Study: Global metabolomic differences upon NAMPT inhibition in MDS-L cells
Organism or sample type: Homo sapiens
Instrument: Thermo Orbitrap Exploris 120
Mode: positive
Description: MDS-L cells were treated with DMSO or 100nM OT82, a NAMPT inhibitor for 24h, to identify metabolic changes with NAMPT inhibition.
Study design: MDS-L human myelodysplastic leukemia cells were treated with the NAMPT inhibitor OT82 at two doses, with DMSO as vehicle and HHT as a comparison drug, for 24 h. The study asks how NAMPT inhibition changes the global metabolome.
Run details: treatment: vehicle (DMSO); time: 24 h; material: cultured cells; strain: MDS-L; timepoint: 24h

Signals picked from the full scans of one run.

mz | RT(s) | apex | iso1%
200.859 | 40 | 1.5e6 | -
606.570 | 40 | 1.5e6 | -
608.567 | 40 | 1.5e6 | -
270.798 | 40 | 1.5e6 | -
448.668 | 40 | 1.5e6 | -
258.865 | 40 | 1.4e6 | -
516.676 | 40 | 1.4e6 | -
390.709 | 40 | 1.4e6 | -
446.671 | 40 | 1.4e6 | -
318.774 | 40 | 1.3e6 | -
400.759 | 40 | 1.3e6 | -
238.863 | 40 | 1.2e6 | -
260.815 | 40 | 1.2e6 | -
574.635 | 40 | 1.2e6 | -
572.638 | 40 | 1.2e6 | -
296.821 | 40 | 1.1e6 | -
330.753 | 40 | 1.1e6 | -
506.627 | 40 | 1.1e6 | -
666.526 | 40 | 1.1e6 | -
486.659 | 40 | 1.1e6 | -
512.682 | 40 | 1.1e6 | -
604.573 | 40 | 1.0e6 | -
342.800 | 40 | 1.0e6 | -
632.593 | 40 | 9.8e5 | -
260.862 | 40 | 9.8e5 | -
664.529 | 40 | 9.8e5 | -
782.443 | 40 | 9.4e5 | -
504.630 | 40 | 9.2e5 | -
472.694 | 40 | 9.1e5 | -
780.446 | 40 | 8.7e5 | -
690.552 | 40 | 8.7e5 | -
332.751 | 40 | 8.6e5 | -
630.596 | 40 | 8.4e5 | -
494.647 | 40 | 8.3e5 | -
386.715 | 40 | 8.2e5 | -
274.792 | 40 | 8.1e5 | -
552.605 | 40 | 8.0e5 | -
436.688 | 40 | 7.9e5 | -
414.736 | 40 | 7.9e5 | -
298.818 | 40 | 7.9e5 | -
434.738 | 40 | 7.8e5 | -
564.585 | 40 | 7.6e5 | -
450.665 | 40 | 7.5e5 | -
784.440 | 40 | 7.5e5 | -
354.780 | 40 | 7.4e5 | -
356.777 | 40 | 7.4e5 | -
624.541 | 40 | 6.9e5 | -
610.564 | 40 | 6.8e5 | -
722.487 | 40 | 6.8e5 | -
530.653 | 40 | 6.8e5 | -
328.756 | 40 | 6.7e5 | -
518.673 | 40 | 6.7e5 | -
444.674 | 40 | 6.7e5 | -
376.780 | 40 | 6.7e5 | -
576.632 | 40 | 6.6e5 | -
508.624 | 40 | 6.6e5 | -
412.739 | 40 | 6.4e5 | -
688.555 | 40 | 6.4e5 | -
668.523 | 40 | 6.3e5 | -
570.641 | 40 | 6.3e5 | -
724.484 | 40 | 6.0e5 | -
622.544 | 40 | 6.0e5 | -
692.549 | 40 | 5.8e5 | -
544.617 | 40 | 5.8e5 | -
284.841 | 40 | 5.7e5 | -
392.706 | 40 | 5.6e5 | -
562.588 | 40 | 5.6e5 | -
634.590 | 40 | 5.6e5 | -
662.531 | 40 | 5.5e5 | -
566.582 | 40 | 5.5e5 | -
474.691 | 40 | 5.4e5 | -
316.824 | 40 | 5.3e5 | -
470.697 | 40 | 5.2e5 | -
460.715 | 40 | 5.1e5 | -
416.733 | 40 | 5.0e5 | -
680.503 | 40 | 4.9e5 | -
104.107 | 40 | 4.2e7 | 5
184.073 | 40 | 1.7e7 | -
214.006 | 40 | 8.3e5 | -
147.076 | 40 | 7.5e5 | -
271.965 | 40 | 5.7e5 | -
265.112 | 40 | 5.5e5 | -
318.821 | 40 | 5.5e5 | -
148.060 | 41 | 3.1e6 | -
203.053 | 41 | 1.2e6 | -
192.024 | 41 | 1.1e6 | -
132.077 | 41 | 8.9e6 | -
74.060 | 41 | 3.4e6 | -
162.112 | 41 | 3.1e6 | -
116.071 | 41 | 1.8e7 | 5
118.086 | 41 | 2.7e6 | 5
307.083 | 41 | 2.3e6 | 20
348.070 | 41 | 1.6e6 | -
146.118 | 41 | 8.7e5 | -
370.052 | 41 | 7.3e5 | -
613.160 | 41 | 5.9e5 | -
635.142 | 41 | 5.7e5 | -
308.091 | 42 | 1.2e7 | 11
132.102 | 42 | 9.9e6 | 6
330.073 | 42 | 6.2e6 | 12
204.123 | 42 | 5.4e6 | -
352.055 | 42 | 3.8e6 | 11
374.037 | 42 | 2.4e6 | -
218.139 | 42 | 1.8e6 | -
123.055 | 42 | 1.7e6 | -
182.081 | 42 | 1.4e6 | -
166.086 | 42 | 1.4e6 | -
232.154 | 42 | 1.3e6 | -
102.128 | 42 | 9.8e5 | -
150.058 | 42 | 9.0e5 | -
194.118 | 42 | 8.9e5 | -
192.159 | 42 | 8.6e5 | -
431.996 | 42 | 8.4e5 | -
493.996 | 42 | 8.3e5 | -
241.155 | 42 | 8.0e5 | -
170.081 | 42 | 7.8e5 | -
472.014 | 42 | 7.5e5 | -
202.180 | 42 | 7.0e5 | -
450.032 | 42 | 6.0e5 | -
327.080 | 42 | 5.9e5 | -
220.019 | 42 | 5.8e5 | -
101.003 | 42 | 5.3e5 | -
212.053 | 42 | 5.0e5 | -
164.930 | 42 | 2.2e7 | -
142.948 | 42 | 1.2e7 | -
284.889 | 42 | 2.7e6 | -
342.848 | 42 | 2.5e6 | -
217.105 | 42 | 1.9e6 | 8
130.159 | 42 | 1.6e6 | -
261.131 | 42 | 1.5e6 | 9
86.097 | 42 | 1.5e6 | -
130.050 | 42 | 1.4e6 | -
157.035 | 42 | 1.1e6 | -
400.806 | 42 | 1.1e6 | -
173.078 | 42 | 8.8e5 | -
344.845 | 42 | 7.5e5 | -
158.922 | 42 | 6.9e5 | -
305.157 | 42 | 6.3e5 | -
460.762 | 42 | 5.9e5 | -
358.822 | 42 | 5.8e5 | -
167.079 | 42 | 5.6e5 | -
458.765 | 42 | 5.3e5 | -
79.021 | 42 | 5.0e7 | 1
262.907 | 42 | 6.9e6 | -
404.848 | 42 | 1.2e6 | -
278.881 | 42 | 7.2e5 | -
220.118 | 42 | 6.5e5 | -
402.803 | 42 | 6.5e5 | -
322.863 | 42 | 6.5e5 | -
240.925 | 42 | 6.0e5 | -
462.807 | 42 | 5.8e5 | -
98.984 | 42 | 2.2e7 | -
320.866 | 42 | 1.9e6 | -
382.866 | 42 | 1.9e6 | -
502.825 | 42 | 5.2e5 | -
100.076 | 43 | 6.9e5 | -
74.096 | 43 | 5.0e5 | -
308.091 | 49 | 4.7e6 | 10
330.073 | 49 | 1.2e6 | 10
123.055 | 49 | 1.4e6 | 6
182.081 | 49 | 4.9e5 | 9
130.050 | 49 | 5.8e5 | -
172.956 | 50 | 1.6e6 | 4
308.091 | 53 | 2.6e6 | 11
307.083 | 54 | 1.5e6 | 19
193.930 | 54 | 7.2e5 | -
86.097 | 57 | 7.4e5 | -
172.977 | 57 | 2.2e6 | 3
132.102 | 60 | 4.3e6 | -
100.011 | 63 | 8.9e5 | -
99.014 | 65 | 1.2e6 | -
99.512 | 66 | 4.3e6 | -
90.507 | 66 | 9.6e5 | -
404.236 | 66 | 6.4e5 | -
98.014 | 66 | 5.7e5 | -
90.507 | 68 | 7.1e5 | -
77.999 | 69 | 8.6e5 | -
98.512 | 70 | 2.1e7 | -
89.507 | 70 | 1.3e7 | -
100.510 | 70 | 1.8e6 | -
154.990 | 70 | 1.5e6 | 3
99.014 | 70 | 1.5e6 | -
97.515 | 70 | 1.2e6 | -
90.507 | 70 | 8.6e5 | -
90.009 | 70 | 8.0e5 | -
112.528 | 70 | 5.2e5 | -
113.964 | 70 | 3.6e6 | 2
182.985 | 70 | 3.0e6 | 6
141.959 | 70 | 2.9e6 | 3
159.969 | 70 | 1.1e6 | 4
131.974 | 70 | 8.5e5 | -
87.004 | 70 | 1.1e6 | -
88.509 | 70 | 7.1e5 | -
118.528 | 71 | 9.4e5 | -
82.537 | 81 | 7.7e5 | -
403.233 | 82 | 2.8e6 | -
90.526 | 84 | 2.1e6 | -
79.018 | 84 | 5.8e5 | -
166.086 | 87 | 1.1e6 | -
81.521 | 90 | 9.3e5 | -
